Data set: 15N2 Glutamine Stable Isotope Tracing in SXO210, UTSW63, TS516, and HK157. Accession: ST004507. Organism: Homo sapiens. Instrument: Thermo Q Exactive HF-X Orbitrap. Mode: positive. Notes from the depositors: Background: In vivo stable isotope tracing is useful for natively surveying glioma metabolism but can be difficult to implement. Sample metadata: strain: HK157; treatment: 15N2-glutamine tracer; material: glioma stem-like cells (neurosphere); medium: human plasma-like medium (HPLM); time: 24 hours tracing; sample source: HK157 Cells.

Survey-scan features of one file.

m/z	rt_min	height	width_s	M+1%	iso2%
138.066	6.09	2.7e4	33	-	-
202.891	6.09	2.2e4	12	-	-
252.170	6.11	5.4e4	65	-	-
144.080	6.11	4.2e4	7	-	-
152.055	6.11	2.9e4	9	-	-
213.159	6.11	2.7e4	41	-	-
146.060	6.13	4.9e4	11	-	-
281.008	6.13	3.3e4	9	-	-
76.039	6.13	3.3e4	33	-	-
249.060	6.15	1.3e5	12	-	-
265.034	6.15	9.7e4	11	-	-
244.932	6.15	3.5e4	30	-	-
139.017	6.15	3.2e4	12	-	-
216.993	6.15	3.1e4	7	-	-
344.983	6.15	2.4e4	20	-	-
403.178	6.15	2.1e4	23	-	-
150.976	6.17	6.6e4	8	-	-
172.958	6.17	4.8e4	5	-	-
188.091	6.17	4.5e4	13	-	-
217.005	6.17	3.3e4	8	-	-
159.091	6.17	2.9e4	8	-	-
195.011	6.17	2.7e4	11	-	-
419.314	6.17	2.7e4	25	-	-
308.965	6.17	2.5e4	6	-	-
135.002	6.19	2.6e5	7	-	-
118.146	6.19	1.5e5	19	-	-
114.055	6.19	1.1e5	9	-	-
133.031	6.19	1.0e5	7	-	-
277.013	6.19	4.5e4	5	-	-
178.873	6.19	4.4e4	39	-	-
104.053	6.19	4.3e4	5	-	-
292.991	6.19	4.1e4	8	-	-
195.120	6.19	3.0e4	13	-	-
223.128	6.21	5.4e4	9	-	-
118.127	6.21	4.3e4	14	-	-
194.022	6.21	3.9e4	7	-	-
269.099	6.21	3.4e4	14	-	-
296.932	6.21	2.9e4	6	-	-
268.863	6.21	2.6e4	28	-	-
131.118	6.21	2.1e4	32	-	-
167.048	6.23	1.3e5	27	-	-
322.831	6.23	5.2e4	27	-	-
184.062	6.23	4.7e4	18	-	-
364.841	6.23	3.5e4	16	-	-
314.145	6.23	3.5e4	20	-	-
185.021	6.25	4.0e4	16	-	-
448.118	6.25	3.8e4	23	-	-
226.987	6.25	3.5e4	27	-	-
188.092	6.25	3.5e4	11	-	-
190.107	6.25	2.9e4	19	-	-
412.822	6.25	2.4e4	12	-	-
175.045	6.25	2.1e4	20	-	-
90.091	6.27	1.4e5	125	-	-
168.945	6.27	9.0e4	29	-	-
338.883	6.27	3.3e4	27	-	-
228.006	6.27	2.4e4	19	-	-
107.085	6.27	2.2e4	35	-	-
90.074	6.27	2.2e4	37	-	-
368.942	6.27	2.2e4	26	-	-
342.908	6.27	2.1e4	25	-	-
308.933	6.27	2.1e4	7	-	-
200.893	6.29	1.3e5	32	-	-
306.857	6.29	9.4e4	27	-	-
290.883	6.29	7.6e4	15	-	-
282.896	6.29	4.5e4	16	-	-
332.893	6.29	4.1e4	14	-	-
185.164	6.29	3.5e4	8	-	-
324.823	6.29	2.8e4	26	-	-
176.875	6.31	2.3e5	16	-	-
262.981	6.31	1.5e5	20	-	-
247.003	6.31	1.1e5	19	-	-
382.043	6.31	8.0e4	15	-	-
162.129	6.31	7.4e4	13	-	-
262.977	6.31	6.3e4	18	-	-
344.980	6.31	6.3e4	13	-	-
372.828	6.31	5.5e4	16	-	-
356.855	6.31	5.1e4	21	-	-
316.079	6.31	5.1e4	14	-	-
360.957	6.31	4.3e4	15	-	-
218.942	6.31	4.1e4	13	-	-
335.105	6.31	3.9e4	9	-	-
133.133	6.31	3.8e4	9	-	-
112.099	6.31	3.6e4	6	-	-
335.868	6.31	3.5e4	14	-	-
250.948	6.31	2.9e4	28	-	-
324.906	6.31	2.8e4	11	-	-
199.000	6.31	2.3e4	16	-	-
404.776	6.31	2.2e4	21	-	-
161.133	6.31	2.2e4	8	-	-
266.865	6.33	1.8e5	28	-	-
162.899	6.33	1.7e5	32	-	-
250.891	6.33	1.6e5	29	-	-
146.925	6.33	1.2e5	30	-	-
278.954	6.33	9.8e4	14	-	-
180.978	6.33	7.2e4	30	-	-
274.909	6.33	4.1e4	13	-	-
242.961	6.33	4.0e4	22	-	-
388.802	6.33	3.8e4	25	-	-
146.018	6.33	3.5e4	32	-	-
340.880	6.33	3.3e4	7	-	-
153.138	6.33	2.8e4	14	-	-
73.077	6.33	2.6e4	15	-	-
242.878	6.33	2.3e4	11	-	-
286.996	6.33	2.2e4	9	-	-
112.978	6.35	6.5e4	17	-	-
329.006	6.35	5.7e4	16	-	-
348.867	6.35	5.0e4	27	-	-
144.930	6.35	4.7e4	23	-	-
302.915	6.35	4.2e4	14	-	-
160.042	6.35	3.7e4	9	-	-
413.053	6.35	3.6e4	11	-	-
302.973	6.35	3.4e4	16	-	-
334.920	6.35	3.0e4	8	-	-
428.795	6.35	2.8e4	15	-	-
94.045	6.37	7.3e4	25	-	-
266.922	6.37	5.9e4	20	-	-
391.071	6.37	3.6e4	6	-	-
435.034	6.37	3.4e4	6	-	-
145.097	6.37	3.3e4	12	-	-
197.053	6.37	2.2e4	27	-	-
98.975	6.38	8.3e4	22	-	-
202.969	6.38	7.8e4	29	-	-
375.097	6.38	7.7e4	8	-	-
309.125	6.38	7.6e4	8	-	-
282.838	6.38	6.8e4	30	-	-
397.079	6.38	4.3e4	9	-	-
249.001	6.38	3.0e4	18	-	-
117.067	6.40	1.7e5	4	-	-
184.064	6.40	2.3e4	12	-	-
130.050	6.40	2.2e4	43	-	-
194.117	6.42	3.0e5	54	-	-
120.966	6.42	2.0e5	57	-	-
188.175	6.42	2.8e4	45	-	-
109.101	6.42	2.1e4	8	-	-
136.940	6.44	1.9e5	67	-	-
162.013	6.46	1.1e5	6	-	-
156.113	6.46	9.7e4	39	-	-
333.996	6.46	3.8e4	10	-	-
216.867	6.46	3.7e4	28	-	-
74.097	6.48	1.2e5	17	-	-
220.042	6.48	7.0e4	8	-	-
258.011	6.48	6.9e4	9	-	-
75.056	6.48	5.4e4	8	-	-
222.083	6.48	4.9e4	10	-	-
79.989	6.50	2.8e5	42	-	-
214.038	6.50	1.1e5	9	-	-
105.042	6.50	1.1e5	30	-	-
73.076	6.50	9.8e4	13	-	-
222.054	6.50	9.7e4	30	-	-
277.046	6.50	8.7e4	8	-	-
321.964	6.50	5.2e4	9	-	-
177.005	6.50	5.0e4	7	-	-
162.049	6.50	4.8e4	6	-	-
157.097	6.50	4.3e4	8	-	-
261.069	6.50	4.0e4	9	-	-
268.131	6.50	2.5e4	13	-	-
119.083	6.52	2.8e5	7	-	-
71.063	6.52	2.8e5	6	-	-
154.026	6.52	2.7e5	6	-	-
191.982	6.52	2.4e5	7	-	-
216.000	6.52	2.0e5	8	-	-
161.031	6.52	1.9e5	7	-	-
114.073	6.52	1.8e5	154	-	-
322.054	6.52	1.8e5	6	-	-
297.078	6.52	1.8e5	6	-	-
71.068	6.52	1.4e5	7	-	-
200.026	6.52	1.3e5	10	-	-
198.060	6.52	1.2e5	7	-	-
117.091	6.52	1.1e5	8	-	-
255.064	6.52	1.0e5	8	-	-
117.044	6.52	9.8e4	7	-	-
313.053	6.52	9.4e4	7	-	-
73.078	6.52	9.1e4	7	-	-
353.045	6.52	7.9e4	3	-	-
239.087	6.52	7.7e4	7	-	-
124.024	6.52	7.3e4	43	-	-
131.129	6.52	6.6e4	28	-	-
387.936	6.52	5.5e4	9	-	-
371.121	6.52	5.4e4	10	-	-
270.147	6.52	5.3e4	9	-	-
114.893	6.52	4.9e4	12	-	-
300.861	6.52	4.7e4	16	-	-
281.971	6.52	4.7e4	9	-	-
103.086	6.52	4.6e4	9	-	-
93.021	6.52	4.6e4	9	-	-
421.172	6.52	4.5e4	10	-	-
260.985	6.52	4.5e4	7	-	-
242.037	6.52	4.0e4	8	-	-
77.624	6.52	3.7e4	9	-	-
306.079	6.52	3.4e4	9	-	-
318.020	6.52	3.4e4	8	-	-
97.064	6.52	3.2e4	10	-	-
77.579	6.52	2.8e4	20	-	-
152.056	6.52	2.8e4	13	-	-
222.087	6.52	2.6e4	12	-	-
224.844	6.54	1.7e5	8	-	-
138.052	6.54	1.1e5	9	-	-
110.071	6.54	9.4e4	8	-	-
337.071	6.54	7.0e4	5	-	-
302.045	6.54	6.4e4	9	-	-
